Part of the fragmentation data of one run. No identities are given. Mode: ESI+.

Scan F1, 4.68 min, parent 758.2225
strong (>30%): 299.0613 359.0284 503.1076
medium (5-30%): 91.0570 149.0446 167.0551 221.0842 225.0427 239.0944 246.8715 265.9808 281.0508 285.0092 344.9760 355.0694 402.8849 415.0357 429.0893 758.2210
weak (<5%): 225.8485 341.0170

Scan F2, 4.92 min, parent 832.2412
strong (>30%): 239.0949 299.0617 355.0699
medium (5-30%): 91.0572 167.0553 204.7633 221.0840 225.0424 281.0517 285.0097 344.9749 359.0288 362.3680 373.0807 415.0356 418.9955 429.0889 486.5047 832.2419

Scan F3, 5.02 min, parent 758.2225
strong (>30%): 299.0616 359.0283
medium (5-30%): 91.0571 144.0981 149.0447 167.0552 221.0844 225.0426 239.0947 281.0508 285.0092 344.9764 355.0699 415.0365 429.0891 503.1074 758.2227

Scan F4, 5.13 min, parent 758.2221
strong (>30%): 299.0617 359.0284
medium (5-30%): 91.0571 149.0447 167.0552 221.0845 225.0426 239.0947 281.0506 285.0099 344.9766 355.0700 415.0361 418.9969 429.0885 503.1087 758.2204

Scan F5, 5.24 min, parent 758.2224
strong (>30%): 167.0552 239.0946 299.0615 359.0283 503.1074
medium (5-30%): 91.0572 149.0446 221.0843 225.0421 281.0506 285.0083 344.9763 355.0698 415.0369 429.0576 429.0887 758.2233
weak (<5%): 275.1535 322.0223

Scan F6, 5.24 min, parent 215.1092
strong (>30%): 158.0493 159.0526
medium (5-30%): 85.0505 159.0465

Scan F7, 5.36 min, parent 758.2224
strong (>30%): 299.0615 359.0282
medium (5-30%): 91.0571 149.0446 167.0552 221.0843 225.0426 226.0784 239.0945 281.0506 341.0184 344.9765 355.0699 415.0363 429.0884 435.6871 444.8398 503.1078 565.9243 758.2208
weak (<5%): 203.2519 215.2396 271.1956 747.2548

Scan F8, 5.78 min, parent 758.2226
strong (>30%): 299.0617 359.0284 429.0886
medium (5-30%): 90.9766 91.0572 149.0446 167.0552 192.8867 221.0838 225.0424 239.0947 281.0504 285.0098 344.9762 355.0702 415.0365 503.1069 690.5319 758.2251
weak (<5%): 221.7706

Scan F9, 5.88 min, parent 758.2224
strong (>30%): 299.0616 359.0284 503.1075
medium (5-30%): 91.0572 149.0445 167.0554 221.0841 225.0423 239.0947 281.0507 285.0092 302.1947 344.9771 355.0703 415.0370 429.0886 758.2236
weak (<5%): 325.0652

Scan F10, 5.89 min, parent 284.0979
strong (>30%): 269.0741 284.0976
medium (5-30%): 58.0103 79.0830 159.1319 161.1386 198.9301 238.8787 243.0585

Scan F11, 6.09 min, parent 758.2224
strong (>30%): 299.0617 359.0285
medium (5-30%): 91.0571 149.0447 167.0551 221.0843 225.0427 239.0947 281.0506 285.0092 344.9766 355.0700 415.0373 429.0887 503.1069 758.2210
weak (<5%): 274.7743 297.9714 331.4093 459.2386

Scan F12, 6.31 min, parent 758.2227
strong (>30%): 299.0617 359.0285
medium (5-30%): 91.0572 149.0448 167.0553 221.0847 225.0428 239.0946 281.0501 285.0098 344.9759 355.0696 394.7408 415.0368 429.0887 451.2996 503.1078 758.2221
weak (<5%): 145.8668 300.7631 372.0189 478.9094

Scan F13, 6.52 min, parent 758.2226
strong (>30%): 299.0617 359.0285 429.0889 503.1072
medium (5-30%): 91.0572 149.0447 167.0553 221.0845 225.0424 239.0949 281.0505 285.0097 344.9765 355.0702 405.1732 415.0371 418.9952 678.0039 758.2222
weak (<5%): 213.8016

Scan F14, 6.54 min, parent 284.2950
strong (>30%): 284.2945
medium (5-30%): 116.9716 233.8994 238.8784 261.8944
weak (<5%): 72.0440 75.0339 81.0338 115.9637 189.1123 192.1976 232.8998 237.8786

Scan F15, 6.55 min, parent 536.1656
strong (>30%): 299.0616
medium (5-30%): 80.9476 90.9764 91.0571 123.1074 137.0256 149.0447 167.0553 221.0839 223.0637 239.0944 281.0509 359.0287 369.8785 381.8001 415.0363 430.1326 489.8053 503.1077 519.1375
weak (<5%): 74.9281 132.1600

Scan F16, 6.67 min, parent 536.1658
strong (>30%): 299.0616
medium (5-30%): 73.0465 80.9475 90.9763 91.0571 149.0442 167.0552 195.0579 222.9774 223.0628 239.0949 272.7490 281.0508 318.1819 325.2057 344.9762 359.0291 415.0367 426.7981 471.7959 489.8060 503.1068 519.1398

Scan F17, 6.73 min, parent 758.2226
strong (>30%): 299.0618 359.0286 429.0888
medium (5-30%): 91.0572 149.0447 167.0552 221.0842 225.0431 239.0947 281.0515 285.0096 344.9764 355.0701 415.0366 500.8969 503.1088 758.2228
weak (<5%): 90.9763 222.1231 232.0286 270.2184 595.0733 619.1097 737.3530

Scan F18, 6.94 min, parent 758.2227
strong (>30%): 299.0616 359.0285
medium (5-30%): 91.0570 149.0450 167.0553 221.0837 225.0429 239.0949 281.0507 285.0089 344.9769 355.0697 411.6946 415.0366 429.0891 503.1070 747.5853 758.2217
weak (<5%): 155.8194 181.0995 233.8193 253.9268 295.1041 296.2695 306.2234 443.1639

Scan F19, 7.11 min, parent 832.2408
strong (>30%): 299.0615 355.0698
medium (5-30%): 91.0571 149.0445 167.0554 221.0839 225.0426 230.7908 239.0948 281.0507 285.0096 344.9759 359.0279 373.0799 415.0374 418.9941 429.0899 450.5377
weak (<5%): 145.1856 172.0003 210.2676

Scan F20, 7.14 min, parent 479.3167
strong (>30%): 423.2536 479.3162
medium (5-30%): 194.1942 405.2430
weak (<5%): 90.9764 149.9309 310.9005 358.1789

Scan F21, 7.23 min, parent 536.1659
strong (>30%): 299.0616
medium (5-30%): 71.9990 90.9764 149.0447 167.0551 223.0637 239.0944 281.0508 318.7920 338.2038 344.9763 359.0274 363.7914 381.8003 408.7874 415.0362 426.7991 471.7953 489.8051 503.1070
weak (<5%): 95.9334

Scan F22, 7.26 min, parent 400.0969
strong (>30%): 113.0598
medium (5-30%): 90.9766 208.9810 325.8123 353.8069
weak (<5%): 117.9596 281.8207 297.8162

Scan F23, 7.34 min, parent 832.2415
strong (>30%): 239.0947 299.0618 355.0699
medium (5-30%): 91.0571 149.0448 167.0551 221.0845 225.0431 281.0503 285.0096 295.1031 298.8376 344.9758 355.8669 359.0284 373.0805 415.0367 429.0901 832.2330

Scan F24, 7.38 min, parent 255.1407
strong (>30%): 198.0807 199.0839
medium (5-30%): 83.0601 91.0322
weak (<5%): 108.0555

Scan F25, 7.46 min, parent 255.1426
strong (>30%): 198.0806 199.0837 255.1460
medium (5-30%): 83.0600 91.0321

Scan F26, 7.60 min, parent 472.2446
strong (>30%): 234.1122 427.1864
medium (5-30%): 90.9764 140.0676 380.7361 421.3514 472.2478

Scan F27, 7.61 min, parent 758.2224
strong (>30%): 167.0552 299.0617 359.0284
medium (5-30%): 91.0571 149.0449 221.0841 225.0430 239.0946 281.0516 285.0092 341.0181 344.9762 355.0705 373.0784 415.0370 418.9969 429.0893 503.1070 758.2207
weak (<5%): 336.7099 503.6627 682.0618

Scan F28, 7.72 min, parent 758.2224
strong (>30%): 299.0616 359.0285
medium (5-30%): 91.0571 149.0446 167.0551 221.0842 225.0430 239.0945 281.0516 285.0095 311.3537 341.0184 344.9763 355.0703 415.0361 429.0888 503.1078 758.2225
weak (<5%): 90.9763 214.8641 227.0212 299.2076 562.8421

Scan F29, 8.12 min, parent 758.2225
strong (>30%): 299.0617 359.0284
medium (5-30%): 91.0571 149.0447 167.0554 221.0841 225.0428 239.0945 281.0510 285.0100 344.9763 355.0700 415.0368 429.0887 503.1078 719.0105 758.2247
weak (<5%): 90.9763

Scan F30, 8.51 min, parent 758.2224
strong (>30%): 239.0948 299.0616 359.0284 429.0890
medium (5-30%): 91.0571 149.0446 167.0552 221.0838 225.0428 242.7334 281.0514 285.0101 295.1034 341.0185 344.9759 355.0697 415.0369 503.1074 561.4529 758.2216
weak (<5%): 90.9765 244.2168 258.1542 298.8961 329.0786 390.0573 719.0338

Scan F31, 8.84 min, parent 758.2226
strong (>30%): 299.0615 359.0287 503.1072
medium (5-30%): 90.9764 91.0571 149.0447 167.0551 221.0844 225.0425 239.0945 281.0509 285.0096 295.1017 341.0182 344.9771 355.0700 415.0361 429.0886 758.2209
weak (<5%): 89.0594 177.1115 254.9431 369.1230 369.4188

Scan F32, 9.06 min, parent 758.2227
strong (>30%): 299.0617 359.0286 503.1078
medium (5-30%): 90.9764 91.0572 149.0448 167.0552 221.0841 225.0428 239.0946 281.0510 344.9761 355.0699 415.0367 429.0888 486.3072 496.9518 675.9874 758.2230
weak (<5%): 89.0595 133.0859 285.0081 295.1041 402.8110 405.1557 590.4186

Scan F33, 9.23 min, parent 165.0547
strong (>30%): 122.0361 165.0546
medium (5-30%): 95.0489 107.0126 150.0311
weak (<5%): 77.0384 79.0540 92.0255 105.0446 107.0490 109.0646 125.0596 135.0439

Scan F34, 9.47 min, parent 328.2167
strong (>30%): 235.8956 240.8744 263.8906 264.8734 282.8840
medium (5-30%): 80.9476 118.9672 198.0807 202.8774 208.8829 212.8796 216.0915 226.8936 236.8777 245.8799 254.8884 264.8900 272.1537 281.9046 282.8458 286.9070 287.8895 299.9164 304.9216 328.2168
weak (<5%): 82.9449 117.9592 137.1766

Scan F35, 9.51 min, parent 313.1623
strong (>30%): 313.1617
medium (5-30%): 71.0853 95.0852 117.9788 267.8969 290.9148
weak (<5%): 81.0695 85.1010 90.9765 109.1011 112.8561 112.9846 127.0392 232.0073 249.8682 253.1216 255.2799 257.2464 267.8811 269.1012

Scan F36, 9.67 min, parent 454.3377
strong (>30%): 90.9763 199.1690
medium (5-30%): 158.9639 238.8529 238.9073 260.8886 264.8319 306.8949 344.7989 358.7889 362.8095
weak (<5%): 80.9475 89.0595 236.9075 282.8425

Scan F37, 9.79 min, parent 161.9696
strong (>30%): 54.0680 105.0696 134.0602 134.0961

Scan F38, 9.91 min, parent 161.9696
strong (>30%): 70.0436 91.0538 105.0698 107.0730 134.0595 151.8576

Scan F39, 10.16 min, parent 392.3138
strong (>30%): 392.3133
medium (5-30%): 80.9475 90.9763 184.8884 236.1618
weak (<5%): 82.9446 89.0594 94.0738 107.9665 133.0850 237.1964 250.1770 264.1922 298.8080 324.7876

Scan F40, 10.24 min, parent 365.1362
strong (>30%): 80.9476 90.9764 184.8886 365.1358
medium (5-30%): 78.9289 82.9445 158.9639 165.9276 173.8475 185.8889 243.0509 250.8600 267.9292 296.8652
weak (<5%): 83.8881

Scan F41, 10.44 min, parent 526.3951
strong (>30%): 90.9764 227.2004 228.2038
medium (5-30%): 80.9477 89.0595 90.8936 122.1109 128.8343 153.9568 184.8886 238.9076 322.7903 426.3029 481.8213 510.3697

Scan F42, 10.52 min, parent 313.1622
strong (>30%): 313.1617
medium (5-30%): 90.9763
weak (<5%): 75.0163 91.0538 96.9215 105.1301 106.8550 122.0455 137.9074 175.0121 221.1336 290.7547 290.9125

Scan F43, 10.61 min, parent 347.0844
strong (>30%): 90.9763
medium (5-30%): 158.9632 238.9080 252.1459
weak (<5%): 80.9477 220.1206 333.0625

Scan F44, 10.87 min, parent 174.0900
strong (>30%): 92.0367 133.0634 174.0901
medium (5-30%): 65.0258 106.0524 132.0556

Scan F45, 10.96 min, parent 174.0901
strong (>30%): 92.0367 133.0634 174.0900
medium (5-30%): 65.0258 106.0524 132.0556

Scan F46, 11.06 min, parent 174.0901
strong (>30%): 92.0367 133.0634 174.0900
medium (5-30%): 65.0258 106.0524 132.0555 147.0790

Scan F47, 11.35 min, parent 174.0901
strong (>30%): 92.0367 133.0634 174.0900
medium (5-30%): 65.0258 106.0524 132.0555 147.0790

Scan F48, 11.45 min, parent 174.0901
strong (>30%): 92.0367 133.0634 174.0900
medium (5-30%): 65.0258 106.0524 132.0555 147.0790
weak (<5%): 134.0712

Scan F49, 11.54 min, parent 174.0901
strong (>30%): 92.0367 133.0633 174.0899
medium (5-30%): 65.0258 106.0524 132.0555 147.0789

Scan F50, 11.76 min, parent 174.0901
strong (>30%): 92.0367 133.0634 174.0899
medium (5-30%): 65.0258 106.0524 132.0555 147.0790

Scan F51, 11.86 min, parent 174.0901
strong (>30%): 92.0367 133.0634 174.0899
medium (5-30%): 65.0258 106.0524 132.0555 147.0790

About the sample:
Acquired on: Orbitrap Fusion Lumos
Study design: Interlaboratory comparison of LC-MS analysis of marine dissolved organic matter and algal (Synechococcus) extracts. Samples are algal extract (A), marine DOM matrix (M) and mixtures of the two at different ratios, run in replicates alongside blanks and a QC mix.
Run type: blank
Method: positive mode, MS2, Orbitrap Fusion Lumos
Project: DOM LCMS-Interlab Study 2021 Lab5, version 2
